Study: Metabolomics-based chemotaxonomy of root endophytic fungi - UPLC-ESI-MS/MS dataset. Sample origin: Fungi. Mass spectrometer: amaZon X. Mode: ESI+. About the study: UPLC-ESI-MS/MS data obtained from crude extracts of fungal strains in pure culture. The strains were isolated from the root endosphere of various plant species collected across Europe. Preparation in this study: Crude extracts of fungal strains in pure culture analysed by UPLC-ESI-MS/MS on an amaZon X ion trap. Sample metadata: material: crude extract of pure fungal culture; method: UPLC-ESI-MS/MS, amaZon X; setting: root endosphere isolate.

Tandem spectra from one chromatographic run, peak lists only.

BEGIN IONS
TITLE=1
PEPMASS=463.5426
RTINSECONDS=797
179.004 8
227.205 4
269.084 3
337.259 5
352.772 4
355.166 100
356.131 10
358.803 3
378.236 4
393.228 4
403.175 4
406.428 3
409.801 5
418.712 4
445.197 23
446.275 14
447.152 10
448.213 5
END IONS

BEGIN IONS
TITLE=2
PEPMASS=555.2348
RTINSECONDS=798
235.072 33
327.111 25
343.209 14
431.422 17
441.265 20
449.168 18
451.324 17
493.218 21
494.225 15
511.239 21
517.312 18
519.311 22
521.265 24
536.267 34
537.412 100
538.392 45
539.416 19
550.522 17
END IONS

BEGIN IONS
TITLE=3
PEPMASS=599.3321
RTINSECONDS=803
333.106 53
335.098 66
405.171 23
415.101 22
481.340 50
482.381 33
497.312 19
512.231 21
539.344 25
555.272 63
563.264 38
564.304 20
571.125 20
579.331 100
580.367 55
581.321 50
582.390 33
597.263 27
END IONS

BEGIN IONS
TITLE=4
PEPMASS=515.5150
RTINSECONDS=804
235.131 11
256.246 60
257.260 100
263.113 56
283.290 79
284.235 81
285.316 26
312.262 21
395.222 11
425.366 17
455.268 16
471.230 48
478.069 11
496.332 19
497.272 32
498.256 20
507.322 22
511.200 29
END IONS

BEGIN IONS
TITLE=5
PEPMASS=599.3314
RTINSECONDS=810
234.999 15
237.017 9
249.013 11
263.163 42
264.176 14
289.044 20
291.032 58
291.995 12
293.033 25
317.029 100
318.040 23
318.984 40
319.988 14
335.084 60
336.024 11
337.012 22
555.231 10
579.245 10
END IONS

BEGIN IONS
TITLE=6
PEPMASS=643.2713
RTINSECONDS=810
263.109 4
361.154 6
479.283 7
555.338 3
556.318 4
557.083 4
599.258 11
600.193 100
600.693 4
601.139 48
602.144 16
603.083 5
609.402 5
611.318 4
623.338 8
624.237 6
624.482 6
625.296 5
END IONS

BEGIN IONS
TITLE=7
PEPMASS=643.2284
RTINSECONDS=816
339.156 9
542.285 10
549.246 9
555.229 11
557.211 10
581.308 12
599.108 11
599.864 11
600.180 77
601.138 100
602.100 12
603.146 11
609.399 10
623.383 14
624.263 10
625.331 21
626.542 10
627.386 10
END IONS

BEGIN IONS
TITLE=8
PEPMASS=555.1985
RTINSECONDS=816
286.962 3
291.028 18
291.984 4
293.010 8
371.176 4
391.258 3
398.318 4
411.282 3
427.237 4
483.239 3
511.192 7
521.406 4
523.286 4
525.348 4
535.302 9
536.294 100
537.294 63
538.324 18
END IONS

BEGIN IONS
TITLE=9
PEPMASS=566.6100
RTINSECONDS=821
341.308 69
342.296 17
359.207 5
360.311 2
385.786 5
386.250 5
387.244 100
387.724 28
388.193 28
388.711 9
389.226 3
415.185 5
417.170 3
433.249 2
489.319 2
491.266 3
507.181 6
509.215 4
END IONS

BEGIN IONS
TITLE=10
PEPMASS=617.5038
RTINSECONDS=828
215.116 37
262.264 37
287.174 58
299.117 55
369.022 58
375.147 54
393.198 35
449.409 39
477.741 37
499.570 42
527.340 35
573.365 87
574.347 37
582.462 36
597.262 47
599.418 100
600.412 36
607.397 48
END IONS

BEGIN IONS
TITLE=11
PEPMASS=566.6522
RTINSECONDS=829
177.120 3
285.131 42
286.106 8
296.337 3
309.065 3
312.249 4
312.671 3
313.264 7
327.170 12
357.243 9
463.388 4
507.309 8
536.357 3
547.481 4
548.362 4
549.360 4
550.353 9
551.374 100
END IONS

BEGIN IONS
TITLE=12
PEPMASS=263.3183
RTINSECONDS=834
121.020 2
123.015 100
124.048 4
137.070 2
147.080 2
149.062 24
151.023 7
161.059 18
162.087 2
163.036 25
165.016 5
175.037 23
177.084 5
179.039 3
189.041 8
203.109 2
235.135 18
245.124 19
END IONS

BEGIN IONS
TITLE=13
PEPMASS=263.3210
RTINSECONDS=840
123.055 100
124.137 5
137.066 2
147.054 2
149.042 26
151.038 8
161.001 16
163.022 22
164.052 2
165.005 8
175.021 25
176.999 5
189.041 7
192.988 2
203.135 3
217.078 3
235.095 21
245.076 15
END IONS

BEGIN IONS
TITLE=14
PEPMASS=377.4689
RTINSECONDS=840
159.075 10
197.138 15
199.099 10
211.101 10
213.108 11
223.047 13
225.075 11
251.111 31
253.150 28
265.130 13
283.227 14
293.206 100
294.195 23
295.210 12
297.216 19
307.228 15
308.150 12
311.326 10
END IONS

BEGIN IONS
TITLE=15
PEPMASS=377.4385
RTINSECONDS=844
157.117 10
171.129 9
183.095 13
209.102 12
213.137 11
223.128 9
227.175 11
251.111 50
252.189 15
253.159 36
269.241 13
279.131 12
283.233 22
293.167 100
294.201 33
295.237 10
297.236 20
307.181 25
END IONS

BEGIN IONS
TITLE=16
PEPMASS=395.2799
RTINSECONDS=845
237.151 7
241.120 9
251.161 29
253.130 10
269.151 36
271.184 11
293.249 22
294.257 8
297.204 14
307.197 13
311.196 100
312.211 18
325.237 11
335.288 16
336.264 8
375.336 30
377.282 71
378.256 21
END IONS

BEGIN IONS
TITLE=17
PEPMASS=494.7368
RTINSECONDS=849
221.053 2
232.022 2
242.280 17
243.305 1
268.301 2
269.284 2
270.298 100
271.315 26
272.336 2
279.230 1
283.048 1
289.241 2
298.341 12
299.258 3
357.347 2
382.194 1
397.491 1
478.264 2
END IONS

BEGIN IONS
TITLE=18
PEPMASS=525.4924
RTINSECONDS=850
173.062 3
263.116 100
264.106 10
267.060 3
288.147 2
304.145 2
384.242 5
391.357 3
392.207 2
409.269 11
410.262 2
478.273 2
491.266 2
506.495 2
507.298 9
508.334 12
509.260 5
515.741 2
END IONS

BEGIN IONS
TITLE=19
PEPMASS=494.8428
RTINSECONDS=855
255.091 15
263.181 8
270.319 100
271.295 32
283.198 14
298.368 24
368.204 11
375.195 9
381.107 7
382.225 10
383.195 7
447.316 8
453.104 15
475.228 9
477.189 20
477.421 13
478.257 13
479.323 15
END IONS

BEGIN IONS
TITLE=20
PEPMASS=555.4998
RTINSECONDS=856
275.097 27
291.034 36
388.140 24
407.999 24
453.233 30
478.339 31
498.876 36
499.371 24
508.239 28
511.241 82
520.349 27
520.661 27
521.489 31
526.401 23
536.288 38
537.266 100
537.531 23
539.328 60
END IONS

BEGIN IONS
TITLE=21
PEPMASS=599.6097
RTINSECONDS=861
222.986 100
234.934 53
236.973 75
239.011 42
248.984 63
289.019 68
291.023 85
337.104 37
443.153 65
444.112 41
459.160 42
527.256 37
555.127 93
556.338 38
580.284 55
581.343 71
582.128 44
583.184 49
END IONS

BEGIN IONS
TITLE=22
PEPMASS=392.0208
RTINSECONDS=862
113.031 8
148.988 100
150.032 14
167.032 15
173.015 3
195.086 4
260.041 3
260.309 9
260.983 4
263.263 4
267.147 4
275.118 7
278.764 14
279.099 25
280.125 6
321.095 3
363.215 3
375.296 4
END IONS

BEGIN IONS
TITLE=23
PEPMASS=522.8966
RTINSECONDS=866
197.053 1
231.992 1
268.215 2
270.335 89
296.283 6
298.363 100
299.359 19
339.209 1
364.956 1
409.220 1
507.837 1
END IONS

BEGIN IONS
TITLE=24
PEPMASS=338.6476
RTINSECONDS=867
107.110 6
123.083 8
135.104 18
149.101 14
163.157 9
205.084 7
219.249 8
223.055 8
226.258 6
247.225 10
255.277 6
265.256 7
268.275 6
282.186 7
303.302 80
304.318 24
321.291 100
322.268 25
END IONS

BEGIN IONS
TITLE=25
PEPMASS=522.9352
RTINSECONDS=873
255.176 5
270.335 74
298.332 100
299.358 36
311.122 7
328.928 6
345.242 4
377.248 4
395.204 8
395.712 4
421.209 5
452.240 4
460.365 4
465.301 8
477.182 5
478.744 5
505.360 8
506.274 6
END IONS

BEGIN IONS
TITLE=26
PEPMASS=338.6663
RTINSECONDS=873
107.133 7
109.061 6
111.147 9
121.134 9
125.066 6
135.105 12
149.074 11
163.100 9
177.122 8
191.233 7
205.205 7
226.170 7
254.307 8
265.199 7
303.257 97
304.293 22
321.292 100
322.268 14
END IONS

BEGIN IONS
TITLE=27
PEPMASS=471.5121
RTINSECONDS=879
172.104 100
173.087 5
174.059 6
208.025 6
210.042 2
285.984 20
286.769 3
287.122 6
287.795 6
288.223 6
289.046 4
309.058 2
317.191 4
319.175 4
395.083 5
397.077 4
468.334 2
469.410 18
END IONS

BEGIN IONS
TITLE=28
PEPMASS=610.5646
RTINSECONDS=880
268.946 15
269.941 2
270.916 2
284.932 5
285.888 2
286.908 2
355.031 100
356.017 26
357.019 10
371.056 3
373.411 1
414.964 2
488.956 1
535.395 1
593.091 1
END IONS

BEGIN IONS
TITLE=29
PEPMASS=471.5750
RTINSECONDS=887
172.085 100
173.154 8
207.965 5
285.991 24
286.270 3
286.932 3
287.273 7
287.981 16
288.852 11
317.373 2
319.208 7
320.241 2
338.117 2
395.169 2
407.147 7
428.329 2
452.487 2
454.332 2
END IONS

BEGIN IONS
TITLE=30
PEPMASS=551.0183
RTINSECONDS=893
177.044 3
283.170 8
287.122 3
296.328 5
298.372 100
300.214 3
341.272 4
393.098 5
410.294 5
425.128 8
465.204 7
466.150 4
479.116 4
489.836 3
492.334 3
531.288 5
533.229 28
535.402 72
END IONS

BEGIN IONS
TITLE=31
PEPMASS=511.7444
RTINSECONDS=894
197.072 14
213.051 7
253.080 4
255.115 100
256.078 12
283.155 4
303.120 3
329.272 2
341.222 3
383.217 3
387.022 3
395.282 3
467.366 4
477.345 2
492.103 4
492.366 9
493.323 12
508.262 3
END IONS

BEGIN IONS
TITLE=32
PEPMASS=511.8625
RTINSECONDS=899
197.070 16
255.130 100
256.241 15
283.147 24
303.076 29
327.148 14
380.131 19
396.258 24
408.276 16
449.225 13
465.269 15
467.250 35
477.323 52
493.204 15
493.421 14
494.254 15
495.241 20
495.395 12
END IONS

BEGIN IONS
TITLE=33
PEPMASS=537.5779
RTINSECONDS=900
194.992 2
197.156 14
213.015 9
255.162 100
256.093 10
303.000 2
344.054 2
351.302 2
371.129 2
453.042 2
476.344 2
477.451 4
479.380 3
495.177 2
518.251 3
519.350 3
521.414 3
527.160 3
END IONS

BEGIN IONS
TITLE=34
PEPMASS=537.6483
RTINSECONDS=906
197.078 10
198.078 4
213.068 12
255.108 100
256.156 9
257.123 3
286.957 5
297.137 5
304.971 3
365.772 3
367.157 3
379.276 4
453.198 6
464.366 3
477.208 3
479.277 4
495.267 6
497.231 16
END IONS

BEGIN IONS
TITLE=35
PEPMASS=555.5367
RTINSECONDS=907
351.996 25
371.162 21
379.339 30
408.032 69
417.147 29
425.453 22
497.228 25
511.157 88
512.218 24
513.188 29
521.365 100
536.427 45
537.303 55
538.481 20
539.313 53
550.669 30
551.306 27
553.308 24
END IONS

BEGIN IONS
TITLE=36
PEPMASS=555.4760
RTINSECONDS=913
222.020 16
222.179 20
327.301 17
342.178 16
386.710 14
405.236 17
408.061 20
439.387 16
453.162 22
467.192 40
481.866 16
493.189 29
506.279 18
511.270 100
512.239 17
521.337 31
537.221 24
539.352 28
END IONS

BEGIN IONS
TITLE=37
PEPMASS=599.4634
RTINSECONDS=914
185.152 23
255.219 18
256.076 19
257.179 26
297.092 16
313.114 67
314.174 86
315.201 45
355.072 25
356.208 18
391.242 21
511.293 16
537.342 37
538.371 28
555.229 76
556.226 15
594.295 17
597.447 100
END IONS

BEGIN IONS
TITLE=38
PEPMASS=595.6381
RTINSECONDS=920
213.106 3
255.122 28
256.188 3
271.090 21
272.114 3
313.150 100
314.205 23
315.145 4
331.184 4
383.041 3
469.256 5
509.226 14
510.239 4
511.220 5
520.367 3
537.327 3
577.237 18
578.267 3
END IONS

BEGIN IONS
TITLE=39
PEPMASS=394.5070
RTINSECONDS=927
133.088 3
134.093 100
135.095 13
170.083 2
173.030 3
211.123 3
213.048 3
252.121 2
267.180 3
268.137 11
269.060 2
282.176 7
283.181 2
322.225 30
323.205 42
324.207 5
336.280 2
375.267 3
END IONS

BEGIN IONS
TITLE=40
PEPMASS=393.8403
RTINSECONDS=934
171.044 5
199.100 9
211.133 9
213.095 5
227.067 4
241.067 4
249.208 4
251.197 10
253.189 4
267.129 20
268.148 100
269.154 35
270.130 5
291.213 4
309.192 5
323.232 5
335.259 15
375.286 6
END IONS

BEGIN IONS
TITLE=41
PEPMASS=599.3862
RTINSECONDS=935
243.037 17
305.322 15
317.194 44
321.022 13
342.022 12
403.241 15
419.113 13
467.131 13
467.305 16
511.044 16
525.499 12
537.261 13
552.304 15
554.471 14
555.160 100
556.186 36
580.322 16
597.289 15
END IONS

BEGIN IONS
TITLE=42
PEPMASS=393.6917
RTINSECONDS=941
134.077 4
171.079 6
173.093 6
199.062 6
211.086 9
213.131 5
215.158 4
227.138 4
250.991 5
251.176 4
267.118 21
268.128 100
269.146 31
270.156 4
297.234 4
323.203 7
335.261 14
375.247 7
END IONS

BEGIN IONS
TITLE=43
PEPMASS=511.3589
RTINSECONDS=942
280.210 23
283.178 40
303.074 32
327.084 51
361.167 52
369.204 23
394.057 23
423.180 36
425.172 23
449.264 46
467.146 100
468.245 26
469.322 23
491.259 37
492.335 27
493.481 26
494.392 36
495.252 62
END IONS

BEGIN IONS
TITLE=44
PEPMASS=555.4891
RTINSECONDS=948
160.109 21
283.336 26
289.147 21
347.115 29
371.156 26
379.170 41
405.171 21
408.018 100
423.180 23
467.203 24
471.111 23
511.198 98
512.247 37
513.238 24
519.384 51
537.340 37
539.119 23
539.305 42
END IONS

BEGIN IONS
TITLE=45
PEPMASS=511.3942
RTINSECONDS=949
283.312 28
301.108 41
303.089 97
311.276 28
327.116 85
359.150 30
361.178 42
369.997 30
379.168 30
405.267 34
406.239 46
449.265 46
465.385 34
467.205 100
492.260 29
493.317 56
494.388 34
507.276 57
END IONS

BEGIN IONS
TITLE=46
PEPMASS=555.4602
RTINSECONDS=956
185.034 16
259.129 15
287.015 18
312.147 20
327.272 25
351.913 16
371.148 30
375.327 16
408.031 100
409.051 29
449.211 14
467.123 21
493.187 26
511.211 94
513.215 22
537.212 16
539.291 56
551.241 20
END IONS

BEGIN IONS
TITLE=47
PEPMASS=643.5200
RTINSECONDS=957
313.152 24
329.194 24
371.243 100
372.266 27
413.119 8
429.176 8
435.213 15
449.222 9
466.772 8
473.220 10
475.141 14
494.294 9
581.129 8
599.292 47
600.209 24
607.354 11
625.520 10
641.443 58
END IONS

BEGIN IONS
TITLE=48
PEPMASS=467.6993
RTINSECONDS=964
239.069 40
258.962 31
271.949 30
283.121 63
285.276 30
313.056 33
354.989 59
368.372 36
385.226 43
409.484 49
411.228 34
420.260 47
423.133 76
424.216 37
426.358 33
449.379 100
450.320 87
451.265 64
END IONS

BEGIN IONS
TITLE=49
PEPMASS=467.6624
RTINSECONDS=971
161.166 21
239.127 30
257.195 24
259.104 54
283.129 100
337.155 28
339.054 31
344.116 28
355.059 31
377.147 24
405.319 31
407.397 23
421.296 43
423.214 59
449.323 61
450.269 41
451.287 75
452.248 22
END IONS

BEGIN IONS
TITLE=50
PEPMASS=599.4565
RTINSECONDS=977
255.136 11
259.135 11
260.115 10
313.132 100
314.192 32
330.866 9
433.261 43
449.126 10
467.084 14
484.179 10
511.186 21
525.391 11
537.124 17
542.337 9
555.205 50
581.243 17
597.350 40
597.541 9
END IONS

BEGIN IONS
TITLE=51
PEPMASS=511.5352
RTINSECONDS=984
158.084 13
199.004 16
256.222 18
283.125 31
287.116 15
303.076 27
327.158 62
332.147 15
377.193 24
449.184 14
453.931 26
463.772 13
467.197 100
489.707 16
492.284 19
493.245 31
493.413 20
495.426 21
END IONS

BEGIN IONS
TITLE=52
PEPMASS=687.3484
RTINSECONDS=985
355.057 18
361.149 19
405.179 27
430.049 19
431.117 24
511.209 43
537.336 25
599.262 36
600.195 100
625.274 21
643.233 92
644.290 24
651.458 26
653.342 18
669.240 23
683.263 29
684.443 37
685.233 19
END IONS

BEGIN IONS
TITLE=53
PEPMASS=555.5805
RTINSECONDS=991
235.116 13
281.052 13
287.079 12
361.143 14
405.184 21
407.984 42
408.996 11
457.150 11
468.206 19
493.219 10
497.178 11
511.196 100
512.302 18
519.295 23
520.469 12
537.246 17
539.200 24
539.444 11
END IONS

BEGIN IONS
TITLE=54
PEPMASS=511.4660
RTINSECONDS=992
215.011 19
221.060 14
263.147 16
283.158 43
303.068 56
327.135 39
336.084 13
362.173 16
386.147 13
465.211 16
467.188 100
489.209 14
491.737 19
492.482 21
493.236 23
495.022 14
495.380 21
507.362 23
END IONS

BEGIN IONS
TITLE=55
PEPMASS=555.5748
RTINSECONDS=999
222.030 15
323.084 10
351.987 11
353.012 9
367.150 11
379.084 12
405.243 9
407.163 12
407.987 100
409.047 33
423.190 15
457.252 9
463.231 11
511.176 42
512.281 14
519.228 21
537.267 13
539.283 17
END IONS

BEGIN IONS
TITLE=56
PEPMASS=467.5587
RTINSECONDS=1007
198.909 17
220.900 21
232.928 14
242.272 18
259.051 33
265.070 19
283.224 57
298.241 20
313.125 20
340.233 28
355.102 22
363.366 15
419.303 14
421.333 15
423.262 29
424.228 21
449.345 44
451.314 100
END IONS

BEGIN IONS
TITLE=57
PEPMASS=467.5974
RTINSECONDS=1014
189.179 17
206.897 19
239.117 32
259.142 50
283.123 100
298.897 18
311.070 22
335.103 25
337.070 20
366.188 17
405.305 51
421.382 24
423.215 37
443.904 29
448.270 17
451.293 72
452.212 21
457.836 28
END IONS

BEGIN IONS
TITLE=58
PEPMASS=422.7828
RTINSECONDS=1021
120.060 3
134.127 7
148.070 14
162.118 2
195.045 5
295.187 2
296.228 5
321.140 4
322.238 9
323.171 3
336.244 100
337.202 30
338.274 4
350.256 14
351.237 5
364.348 5
378.232 3
405.384 2
END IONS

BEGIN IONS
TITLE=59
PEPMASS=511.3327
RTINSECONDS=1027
256.216 16
283.191 42
302.988 55
318.272 16
323.084 18
327.034 27
361.066 22
384.164 18
410.272 17
423.245 16
465.325 31
467.211 100
468.326 18
491.414 16
493.241 30
495.227 35
496.348 21
509.198 17
END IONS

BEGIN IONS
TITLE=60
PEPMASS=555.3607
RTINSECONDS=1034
251.085 16
327.180 21
347.105 19
351.926 37
371.137 48
405.993 17
408.005 100
409.043 16
413.709 32
439.252 18
467.177 26
497.325 16
507.741 22
511.215 69
512.270 40
527.410 17
538.350 20
553.053 18
END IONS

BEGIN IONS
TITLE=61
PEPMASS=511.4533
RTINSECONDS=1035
179.147 19
241.035 31
253.122 40
283.073 59
303.109 46
327.168 36
353.147 20
423.164 27
424.353 18
467.169 72
467.352 32
492.370 33
493.192 23
493.461 20
494.432 39
495.431 36
507.238 100
509.288 19
END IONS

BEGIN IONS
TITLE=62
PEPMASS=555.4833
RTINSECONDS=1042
266.242 14
331.929 13
347.175 18
371.177 18
389.398 10
405.085 11
408.023 100
417.742 10
423.073 14
466.290 13
467.182 18
468.271 18
509.486 17
511.265 73
512.215 11
537.207 15
537.423 20
538.383 19
END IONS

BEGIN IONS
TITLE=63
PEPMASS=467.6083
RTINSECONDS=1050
145.003 21
163.147 29
259.050 44
283.057 40
299.709 22
311.026 25
326.132 27
337.205 34
338.249 54
341.153 20
359.142 24
367.116 24
387.095 26
405.299 20
423.238 30
449.415 20
450.292 38
451.278 100
END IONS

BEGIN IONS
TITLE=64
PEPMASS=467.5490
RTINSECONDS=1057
239.055 56
259.138 68
283.084 70
284.179 33
311.005 47
325.145 36
327.149 40
337.162 98
339.179 63
355.049 60
405.232 100
423.154 87
424.188 56
439.412 51
445.180 34
447.512 41
451.431 41
465.298 54
END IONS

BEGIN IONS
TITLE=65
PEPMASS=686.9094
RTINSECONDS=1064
268.934 5
269.942 6
355.011 16
356.025 22
356.994 7
358.977 7
373.836 4
376.425 5
429.034 62
430.017 100
430.998 59
431.996 14
465.284 5
525.178 5
545.241 5
599.297 6
600.123 5
643.247 5
END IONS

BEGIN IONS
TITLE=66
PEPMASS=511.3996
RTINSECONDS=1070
247.053 53
283.156 56
303.027 53
327.112 89
335.198 37
343.051 46
360.225 37
399.064 45
419.261 42
421.271 44
425.965 69
429.210 50
467.085 100
476.089 38
489.242 42
491.167 38
495.277 51
502.238 44
END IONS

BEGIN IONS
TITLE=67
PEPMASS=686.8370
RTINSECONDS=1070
268.924 6
355.029 21
356.053 25
357.039 17
359.891 5
360.345 6
361.293 10
361.836 12
429.040 91
430.018 100
431.043 83
431.985 18
575.450 6
599.289 7
625.257 6
643.289 6
651.495 5
684.379 5
END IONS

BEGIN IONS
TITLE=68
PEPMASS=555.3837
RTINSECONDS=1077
345.023 35
361.113 34
371.209 38
423.276 39
449.150 47
467.167 84
481.803 36
493.212 43
511.231 90
512.179 43
513.336 40
531.566 46
533.536 62
537.190 52
539.355 100
540.047 34
545.682 50
547.263 66
END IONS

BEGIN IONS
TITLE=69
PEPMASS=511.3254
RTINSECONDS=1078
327.145 48
340.150 53
409.428 30
444.178 56
451.233 28
467.211 100
468.158 32
470.018 31
487.732 26
488.160 63
489.230 38
491.067 34
493.186 36
493.553 29
494.315 43
495.365 46
501.867 26
509.175 28
END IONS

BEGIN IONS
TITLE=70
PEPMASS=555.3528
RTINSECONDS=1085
236.209 22
361.067 34
408.074 30
449.203 20
455.305 18
488.803 18
493.040 17
504.434 20
507.498 20
511.180 100
513.129 19
513.915 21
526.173 17
533.240 48
537.329 27
537.840 21
539.267 39
544.176 21
END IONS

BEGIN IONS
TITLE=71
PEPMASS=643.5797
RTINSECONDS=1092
360.836 45
395.376 47
591.752 61
596.255 100
597.360 66
598.121 48
599.077 62
601.403 52
606.846 77
620.755 47
621.775 54
623.399 66
624.025 45
624.575 100
625.563 96
627.441 66
637.896 62
640.365 50
END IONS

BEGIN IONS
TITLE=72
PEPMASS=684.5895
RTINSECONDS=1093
268.939 5
355.060 32
356.045 11
357.043 4
358.928 8
360.012 4
360.695 3
374.800 4
429.022 100
430.011 30
431.005 12
597.346 3
636.453 4
664.626 5
665.185 4
666.514 17
666.733 10
667.580 15
END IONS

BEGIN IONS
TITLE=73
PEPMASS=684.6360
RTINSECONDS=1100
284.976 3
355.045 24
356.074 7
358.896 5
359.995 6
361.098 4
429.036 97
430.050 32
431.029 9
599.231 11
621.421 4
625.238 3
643.270 12
665.306 100
666.306 31
666.672 25
667.355 10
667.652 7
END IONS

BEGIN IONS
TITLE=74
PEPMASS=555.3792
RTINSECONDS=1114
171.006 32
361.801 22
362.889 77
455.266 47
462.894 26
476.087 24
492.792 26
493.462 23
510.619 27
511.167 100
511.427 21
512.248 38
517.447 22
531.973 29
536.220 28
539.015 23
540.042 26
541.601 25
END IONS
